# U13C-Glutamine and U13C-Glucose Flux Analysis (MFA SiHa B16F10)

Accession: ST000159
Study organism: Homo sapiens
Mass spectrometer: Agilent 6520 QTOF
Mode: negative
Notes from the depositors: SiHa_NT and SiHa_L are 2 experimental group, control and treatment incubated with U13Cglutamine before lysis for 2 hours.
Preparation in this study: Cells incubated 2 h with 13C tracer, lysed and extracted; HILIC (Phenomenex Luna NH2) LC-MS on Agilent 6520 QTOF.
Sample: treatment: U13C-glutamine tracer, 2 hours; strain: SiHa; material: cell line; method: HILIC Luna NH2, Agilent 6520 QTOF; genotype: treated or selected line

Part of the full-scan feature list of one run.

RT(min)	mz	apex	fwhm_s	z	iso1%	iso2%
15.32	640.157	1.7e3	21	1	32	-
15.32	701.088	1.4e3	21	-	-	-
15.32	394.001	9.4e2	11	-	-	-
15.34	184.109	1.7e3	16	-	-	-
15.34	277.106	1.4e3	14	-	-	-
15.34	304.058	1.2e3	47	-	-	-
15.34	986.188	9.8e2	14	1	38	-
15.36	312.095	3.0e3	22	-	-	-
15.36	260.090	2.8e3	25	-	-	-
15.36	333.076	2.7e3	19	-	-	-
15.36	387.997	2.0e3	35	-	-	-
15.36	181.061	1.3e3	29	-	-	-
15.36	331.066	1.2e3	19	-	-	-
15.36	488.028	1.2e3	19	-	-	-
15.37	673.097	2.8e3	20	1	32	25
15.37	351.041	2.1e3	15	-	-	-
15.37	155.081	2.1e3	24	-	-	-
15.37	345.040	1.8e3	20	-	-	-
15.37	659.126	1.8e3	12	-	-	-
15.37	197.057	1.7e3	12	-	-	-
15.37	638.149	1.1e3	11	-	-	-
15.37	198.088	1.1e3	18	-	-	-
15.39	160.007	2.7e3	25	-	-	-
15.39	346.030	2.0e3	27	-	-	-
15.39	238.081	1.6e3	28	-	-	-
15.39	432.256	9.9e2	16	-	-	-
15.39	253.023	9.5e2	10	-	-	-
15.41	154.027	2.0e3	23	-	-	-
15.41	315.182	1.0e3	17	-	-	-
15.41	704.094	1.0e3	19	1	42	-
15.42	263.006	3.3e3	50	1	18	-
15.42	258.921	2.7e3	57	-	-	-
15.42	663.156	9.9e2	12	-	-	-
15.44	346.033	1.9e3	17	-	-	-
15.44	289.073	1.3e3	19	-	-	-
15.46	704.102	1.1e3	10	1	40	-
15.47	682.114	3.2e3	16	1	36	31
15.47	333.079	2.4e3	13	-	-	-
15.51	604.990	2.5e3	16	1	45	31
15.52	391.005	1.8e3	21	-	-	-
15.52	141.061	1.1e3	6	-	-	-
15.52	318.143	1.0e3	7	-	-	-
15.54	199.970	2.1e3	15	-	-	-
15.54	197.057	1.1e3	11	-	-	-
15.56	415.025	1.0e3	20	-	-	-
15.57	176.931	1.5e3	14	-	-	-
15.59	293.111	1.2e3	14	-	-	-
15.61	310.092	1.7e3	14	-	-	-
15.61	259.123	1.3e3	16	-	-	-
15.61	325.166	1.2e3	21	-	-	-
15.61	345.032	1.2e3	18	-	-	-
15.62	253.023	1.3e3	6	-	-	-
15.64	265.148	3.0e3	66	-	-	-
15.64	253.073	1.1e3	17	-	-	-
15.64	216.922	9.3e2	27	-	-	-
15.66	245.114	2.3e3	16	-	-	-
15.66	285.099	1.4e3	27	-	-	-
15.66	325.024	1.2e3	17	-	-	-
15.66	137.937	9.3e2	20	-	-	-
15.67	336.899	2.5e3	54	-	-	-
15.67	271.097	1.5e3	12	-	-	-
15.67	235.182	1.4e3	14	-	-	-
15.69	283.265	1.6e3	41	-	-	-
15.69	304.062	1.2e3	19	-	-	-
15.69	475.304	1.1e3	13	-	-	-
15.69	285.048	9.5e2	23	-	-	-
15.71	293.890	1.2e3	23	-	-	-
15.71	318.144	1.0e3	15	-	-	-
15.72	239.059	2.8e3	15	-	-	-
15.72	310.901	2.4e3	30	1	30	-
15.72	120.035	1.6e3	15	-	-	-
15.72	275.106	1.5e3	23	-	-	-
15.74	286.912	2.5e3	34	-	-	-
15.74	231.096	2.3e3	14	-	-	-
15.74	176.929	1.8e3	22	-	-	-
15.74	151.063	1.2e3	28	-	-	-
15.74	294.896	1.1e3	11	-	-	-
15.74	370.868	1.1e3	13	-	-	-
15.74	196.991	1.1e3	10	-	-	-
15.74	198.959	1.0e3	23	-	-	-
15.74	274.880	9.6e2	21	-	-	-
15.76	234.923	1.9e3	27	-	-	-
15.76	288.910	1.4e3	16	-	-	-
15.76	294.892	1.3e3	26	-	-	-
15.76	253.020	1.3e3	8	-	-	-
15.76	461.290	1.3e3	32	-	-	-
15.76	235.180	1.1e3	15	-	-	-
15.76	352.859	1.1e3	31	-	-	-
15.76	140.939	1.0e3	24	-	-	-
15.76	235.111	9.6e2	27	-	-	-
15.77	217.093	1.1e3	11	-	-	-
15.77	473.290	1.0e3	22	-	-	-
15.79	233.925	2.7e3	28	-	-	-
15.81	203.068	2.7e3	16	-	-	-
15.81	202.071	2.2e3	13	-	-	-
15.81	449.288	1.3e3	39	-	-	-
15.81	253.023	1.3e3	11	-	-	-
15.81	144.067	1.2e3	13	-	-	-
15.81	227.201	1.1e3	26	-	-	-
15.82	208.075	1.6e3	13	-	-	-
15.82	473.286	1.1e3	20	-	-	-
15.82	196.995	1.1e3	33	-	-	-
15.84	234.925	2.0e3	13	-	-	-
15.84	171.139	1.0e3	30	-	-	-
15.84	216.920	9.6e2	10	-	-	-
15.86	204.913	2.1e3	26	-	-	-
15.86	173.078	1.5e3	7	-	-	-
15.86	254.906	1.2e3	12	-	-	-
15.86	186.974	1.1e3	22	-	-	-
15.87	189.056	3.1e3	12	-	-	-
15.87	218.067	2.2e3	8	-	-	-
15.87	210.920	2.1e3	43	-	-	-
15.87	193.065	1.5e3	17	-	-	-
15.87	289.066	1.2e3	18	-	-	-
15.87	270.881	1.1e3	9	-	-	-
15.89	114.021	2.1e3	10	-	-	-
15.91	176.984	2.7e3	13	-	-	-
15.91	177.046	2.1e3	8	-	-	-
15.91	187.096	1.7e3	7	-	-	-
15.91	192.069	1.3e3	40	-	-	-
15.91	132.035	1.1e3	19	-	-	-
15.92	432.267	1.3e3	62	-	-	-
15.94	880.022	2.9e3	4	-	-	-
15.94	956.973	2.7e3	4	-	-	-
15.94	132.936	2.0e3	31	-	-	-
15.94	1030.012	1.9e3	4	-	-	-
15.94	147.032	1.8e3	7	-	-	-
15.94	71.015	1.4e3	4	-	-	-
15.94	447.276	1.3e3	32	-	-	-
15.94	192.904	1.2e3	17	-	-	-
15.94	1033.983	1.1e3	12	-	-	-
15.96	162.053	1.1e3	10	-	-	-
15.99	176.053	2.9e3	14	-	-	-
15.99	150.943	1.6e3	5	-	-	-
15.99	475.307	1.1e3	16	-	-	-
16.01	271.105	1.6e3	27	-	-	-
16.01	96.975	1.4e3	12	-	-	-
16.01	145.103	1.3e3	5	-	-	-
16.01	343.981	1.2e3	13	-	-	-
16.01	163.059	1.1e3	8	-	-	-
16.01	635.129	1.0e3	18	-	-	-
16.02	344.035	2.1e3	44	-	-	-
16.02	233.931	1.2e3	10	-	-	-
16.02	192.024	1.1e3	10	-	-	-
16.02	186.980	1.0e3	5	-	-	-
16.02	253.031	9.6e2	13	-	-	-
16.04	78.966	1.5e3	12	-	-	-
16.04	159.015	1.1e3	5	-	-	-
16.06	138.948	2.3e3	25	-	-	-
16.06	204.920	2.0e3	28	-	-	-
16.06	255.240	1.6e3	27	-	-	-
16.06	173.086	1.3e3	20	-	-	-
16.07	176.989	2.8e3	27	-	-	-
16.07	156.958	2.7e3	21	-	-	-
16.07	241.008	2.3e3	8	-	-	-
16.07	73.034	1.4e3	12	-	-	-
16.07	193.062	1.1e3	5	-	-	-
16.07	473.296	1.1e3	25	-	-	-
16.07	275.114	1.0e3	20	-	-	-
16.09	254.973	1.6e3	5	-	-	-
16.09	177.047	1.4e3	12	-	-	-
16.11	134.980	1.9e3	17	-	-	-
16.11	329.068	1.2e3	16	-	-	-
16.11	211.082	1.1e3	27	-	-	-
16.12	139.005	1.8e3	15	-	-	-
16.12	283.271	1.3e3	28	-	-	-
16.14	198.968	1.3e3	11	-	-	-
16.14	235.997	1.1e3	11	-	-	-
16.16	74.031	2.9e3	19	-	-	-
16.16	122.975	2.4e3	23	-	-	-
16.16	150.946	1.6e3	15	-	-	-
16.16	159.018	1.5e3	11	-	-	-
16.17	118.022	3.1e3	22	-	-	-
16.17	631.069	1.1e3	8	-	-	-
16.21	687.999	1.7e3	20	-	-	-
16.21	384.992	1.1e3	8	-	-	-
16.22	323.038	1.5e3	8	-	-	-
16.22	310.910	1.0e3	7	-	-	-
16.24	192.911	1.5e3	21	-	-	-
16.24	681.989	1.4e3	17	-	-	-
16.24	449.295	1.2e3	20	-	-	-
16.24	405.160	1.1e3	18	-	-	-
16.26	647.035	1.8e3	6	-	-	-
16.26	636.049	1.4e3	15	-	-	-
16.26	607.544	1.3e3	15	-	-	-
16.26	710.048	1.0e3	22	-	-	-
16.26	139.037	9.6e2	10	-	-	-
16.26	233.933	9.3e2	10	-	-	-
16.27	210.923	2.7e3	14	-	-	-
16.27	672.024	1.6e3	19	-	-	-
16.27	111.025	1.4e3	19	-	-	-
16.27	208.079	1.2e3	20	-	-	-
16.27	152.940	1.0e3	16	-	-	-
16.29	114.933	1.1e3	28	-	-	-
16.29	186.981	1.0e3	22	-	-	-
16.31	94.987	1.4e3	14	-	-	-
16.31	192.074	1.0e3	10	-	-	-
16.31	157.129	1.0e3	13	-	-	-
16.32	176.051	2.3e3	14	-	-	-
16.32	239.000	1.8e3	14	-	-	-
